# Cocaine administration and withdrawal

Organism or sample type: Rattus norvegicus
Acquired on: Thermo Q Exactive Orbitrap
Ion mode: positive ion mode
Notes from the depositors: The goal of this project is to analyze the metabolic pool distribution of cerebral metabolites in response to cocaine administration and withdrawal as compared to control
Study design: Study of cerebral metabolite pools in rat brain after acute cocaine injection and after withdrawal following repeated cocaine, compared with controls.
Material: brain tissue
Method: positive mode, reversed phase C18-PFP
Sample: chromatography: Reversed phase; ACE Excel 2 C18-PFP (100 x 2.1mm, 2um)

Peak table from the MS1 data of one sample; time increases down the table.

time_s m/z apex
119 260.1 3.1e4
119 594.1 8.0e4
119 373.2 3.2e4
120 451.5 9.6e4
120 492.1 6.0e4
120 95.2 4.2e4
120 593.4 3.1e4
120 602.5 9.5e4
120 280.9 7.7e4
120 601.6 7.7e4
120 242.1 5.4e4
120 319.0 5.2e4
120 439.8 5.0e4
120 710.6 2.9e4
120 239.2 2.8e4
121 184.1 4.6e4
121 238.2 3.2e4
121 740.7 1.1e5
121 576.8 1.0e5
121 519.9 8.6e4
121 382.0 5.0e4
121 203.1 4.4e4
121 536.7 3.4e4
121 876.8 3.3e4
122 767.9 8.3e4
122 380.3 7.9e4
122 630.5 6.2e4
122 446.9 4.3e4
122 378.9 3.3e4
122 740.0 3.1e4
122 757.2 2.9e4
122 738.8 2.9e4
122 774.9 2.8e4
122 419.0 7.3e4
122 578.3 6.1e4
122 756.6 5.7e4
122 257.0 5.3e4
122 545.9 4.8e4
122 579.0 3.6e4
122 411.0 2.6e4
123 201.1 5.5e4
123 233.2 2.9e4
123 232.2 4.4e4
123 264.0 3.7e4
123 629.6 2.9e4
123 303.2 2.8e4
123 428.2 2.6e4
123 212.1 1.1e5
123 229.0 8.9e4
123 625.8 3.3e4
123 230.0 3.1e4
124 551.1 8.8e4
124 665.9 5.1e4
124 293.3 4.3e4
124 261.1 4.2e4
124 457.9 4.0e4
124 290.2 2.7e4
124 657.5 5.5e4
124 746.6 4.8e4
124 429.1 4.0e4
124 329.4 2.7e4
125 152.2 4.7e4
125 591.0 4.1e4
125 80.3 2.8e4
125 881.5 2.7e4
125 645.6 6.1e4
125 238.2 4.0e4
125 484.8 3.7e4
125 237.2 3.6e4
126 368.1 7.9e4
126 204.2 3.1e4
126 471.0 2.9e4
126 94.3 2.7e4
126 509.7 4.9e4
126 511.0 3.9e4
127 553.2 4.0e4
127 195.1 8.1e4
127 374.9 7.9e4
127 295.1 4.3e4
127 520.1 2.9e4
128 259.0 4.9e4
128 423.4 3.3e4
128 393.2 3.4e4
128 228.2 3.6e4
128 218.1 3.2e4
129 499.1 3.5e4
129 501.1 3.0e4
129 280.0 2.8e4
129 446.0 2.7e4
129 253.2 7.0e4
129 288.1 3.0e4
130 83.0 2.6e4
130 192.3 6.3e4
130 436.0 6.3e4
130 301.3 6.1e4
130 193.2 4.1e4
130 322.5 3.0e4
131 300.4 6.4e4
131 404.1 4.5e4
131 269.9 3.4e4
131 340.9 3.0e4
131 467.2 2.6e4
131 819.0 4.1e4
131 822.1 3.3e4
131 326.6 2.7e4
132 397.9 7.0e4
132 338.9 2.9e4
132 223.1 1.1e5
132 431.0 9.3e4
132 264.8 6.0e4
132 707.4 6.0e4
132 869.9 5.6e4
132 265.9 4.2e4
132 349.0 3.9e4
132 319.8 2.9e4
132 373.0 2.8e4
132 443.0 2.8e4
132 707.0 8.0e4
132 134.2 7.1e4
132 99.1 5.7e4
132 807.9 3.7e4
133 281.2 6.6e4
133 354.1 4.8e4
133 350.8 4.0e4
133 147.1 5.2e4
133 239.2 4.1e4
133 298.1 3.6e4
133 261.2 3.0e4
134 164.1 6.3e4
134 456.5 4.5e4
134 457.4 3.4e4
135 295.1 5.0e4
135 168.2 5.6e4
136 696.6 1.0e5
136 301.3 8.9e4
137 229.2 4.0e4
137 324.1 3.4e4
137 764.3 5.4e4
137 481.9 4.2e4
137 448.2 2.7e4
138 764.7 4.1e4
138 482.2 3.1e4
138 253.2 3.3e4
138 372.1 2.8e4
138 292.3 2.7e4
139 300.2 6.4e4
139 221.1 2.7e4
139 222.1 5.0e4
139 507.7 4.7e4
139 476.5 4.0e4
139 282.2 2.7e4
140 306.2 7.7e4
140 356.0 4.4e4
140 460.2 3.2e4
140 243.0 3.0e4
140 194.1 7.3e4
140 225.2 4.1e4
140 148.1 3.5e4
140 574.1 2.7e4
141 172.1 6.0e4
141 925.2 3.6e4
141 176.1 3.4e4
141 159.1 3.4e4
141 574.4 2.8e4
141 295.1 4.7e4
141 137.2 4.0e4
141 216.2 2.6e4
142 144.2 3.5e4
142 469.2 3.4e4
142 213.9 3.4e4
142 441.0 6.0e4
142 120.2 2.7e4
142 812.1 7.5e4
142 119.2 5.0e4
142 650.0 3.7e4
142 292.3 2.9e4
143 87.2 6.3e4
143 248.1 2.8e4
143 113.2 2.7e4
144 173.1 3.6e4
144 814.3 3.5e4
144 262.1 7.5e4
144 92.5 2.9e4
144 395.5 2.8e4
145 413.0 6.8e4
145 697.7 6.6e4
145 976.5 5.1e4
145 375.1 5.0e4
145 650.8 4.7e4
146 813.0 1.1e5
146 413.1 6.8e4
146 694.3 5.1e4
146 610.5 4.5e4
146 237.1 5.3e4
146 283.2 4.3e4
146 642.9 4.0e4
146 976.1 3.8e4
146 305.2 3.6e4
146 253.9 3.5e4
147 477.3 1.1e5
147 314.1 9.7e4
147 160.2 8.4e4
147 177.0 4.2e4
147 843.2 3.9e4
147 482.6 3.9e4
147 224.1 3.7e4
147 545.4 3.2e4
147 795.7 2.6e4
147 794.4 8.7e4
147 597.6 3.7e4
147 795.0 3.3e4
148 495.1 5.9e4
148 354.1 5.6e4
148 425.9 5.3e4
148 129.2 2.9e4
148 457.4 8.3e4
148 659.6 4.9e4
148 218.1 4.9e4
148 649.8 3.9e4
148 494.4 2.6e4
148 761.4 4.9e4
148 105.1 4.0e4
149 435.9 7.3e4
149 653.0 4.4e4
149 577.9 3.1e4
149 307.2 2.7e4
149 206.1 5.9e4
149 458.1 3.3e4
150 181.0 9.8e4
150 348.2 4.0e4
150 143.2 3.1e4
150 199.0 7.0e4
150 213.9 4.8e4
150 179.1 4.3e4
150 983.6 4.0e4
150 330.1 3.1e4
150 234.0 3.1e4
150 622.1 3.0e4
150 215.0 2.8e4
150 480.8 2.6e4
150 316.2 3.3e4
150 486.1 2.7e4
151 552.5 4.5e4
151 797.3 3.7e4
151 414.1 8.5e4
151 580.9 4.4e4
151 556.5 3.9e4
151 435.9 3.8e4
151 662.9 3.4e4
151 436.9 3.2e4
151 443.0 3.0e4
151 398.3 2.9e4
151 402.3 2.9e4
151 284.2 2.9e4
151 612.2 2.7e4
152 571.7 1.0e5
152 361.1 9.6e4
152 433.1 9.4e4
152 363.3 9.4e4
152 448.8 8.8e4
152 598.9 8.1e4
152 449.6 7.1e4
152 300.0 6.3e4
152 557.7 6.1e4
152 450.9 5.2e4
152 451.9 5.1e4
152 249.2 5.0e4
152 192.2 4.8e4
152 362.2 4.5e4
152 516.8 4.4e4
152 381.1 4.2e4
152 334.2 4.0e4
152 539.1 3.9e4
152 442.1 3.7e4
152 286.1 3.7e4
152 440.9 3.5e4
152 284.9 3.4e4
152 348.8 3.1e4
152 230.2 3.0e4
152 229.1 3.0e4
152 689.3 2.9e4
152 388.2 2.8e4
152 439.0 2.8e4
152 335.2 2.7e4
152 597.8 1.0e5
152 445.9 8.2e4
152 723.9 7.4e4
152 356.2 7.4e4
152 431.9 6.1e4
152 724.6 5.8e4
152 558.8 5.5e4
152 586.8 5.4e4
152 357.3 5.4e4
152 648.6 5.1e4
152 578.0 4.8e4
152 585.9 4.6e4
152 582.0 4.3e4
152 658.5 4.3e4
152 707.6 3.6e4
152 389.0 3.5e4
152 630.8 3.5e4
152 647.9 3.3e4
152 258.0 3.2e4
152 83.0 3.1e4
152 652.1 2.6e4
152 536.0 1.1e5
152 596.3 1.1e5
152 583.0 6.5e4
152 390.1 5.9e4
152 584.9 5.5e4
152 577.1 5.4e4
152 455.5 4.4e4
152 718.1 4.2e4
152 443.8 3.9e4
152 630.3 3.8e4
152 727.5 3.2e4
152 696.4 3.0e4
152 741.8 2.7e4
153 601.8 6.9e4
153 351.0 6.0e4
153 634.6 4.4e4
153 774.2 4.1e4
153 560.9 4.0e4
153 772.7 3.1e4
153 595.7 3.1e4
153 406.2 3.1e4
153 711.1 3.1e4
153 775.6 2.9e4
153 564.2 2.7e4
153 543.9 2.6e4
153 591.0 8.3e4
153 110.2 5.3e4
153 602.8 4.9e4
153 589.0 4.1e4
153 593.2 3.5e4
153 796.3 3.5e4
153 246.1 3.2e4
153 245.0 3.0e4
153 777.9 2.8e4
154 606.0 1.2e5
154 207.1 1.1e5
154 385.1 8.6e4
154 302.0 5.7e4
154 274.0 5.3e4
154 576.9 4.7e4
154 319.0 3.2e4
154 667.4 2.8e4
154 824.5 2.8e4
154 584.1 7.3e4
154 316.0 6.7e4
154 531.5 5.6e4
154 217.1 5.3e4
154 612.1 4.4e4
154 623.0 3.8e4
154 422.2 3.0e4
154 423.2 2.8e4
154 291.3 2.8e4
155 583.6 3.8e4
155 702.7 3.7e4
155 611.5 3.4e4
155 318.2 2.9e4
155 287.1 2.6e4
155 158.2 5.4e4
155 432.4 4.8e4
155 398.7 4.5e4
155 948.2 3.4e4
155 218.1 3.0e4
155 607.6 2.6e4
155 195.1 9.1e4
155 710.9 8.7e4
155 908.8 7.3e4
155 947.6 5.2e4
155 611.1 3.2e4
156 908.4 8.2e4
156 755.4 7.3e4
156 524.0 6.1e4
156 333.1 4.5e4
156 509.8 3.6e4
156 192.2 3.1e4
156 486.1 2.8e4
156 453.9 1.2e5
156 415.1 9.5e4
156 755.6 8.2e4
156 416.8 8.1e4
156 414.0 7.3e4
156 311.2 5.7e4
156 312.3 4.9e4
156 763.4 3.2e4
156 585.8 2.8e4
156 807.7 2.8e4
157 453.7 5.8e4
157 852.6 4.3e4
157 663.5 2.8e4
157 228.2 2.8e4
157 400.9 1.1e5
157 948.9 2.7e4
157 725.0 8.1e4
157 580.4 7.9e4
157 295.2 6.9e4
157 600.3 5.6e4
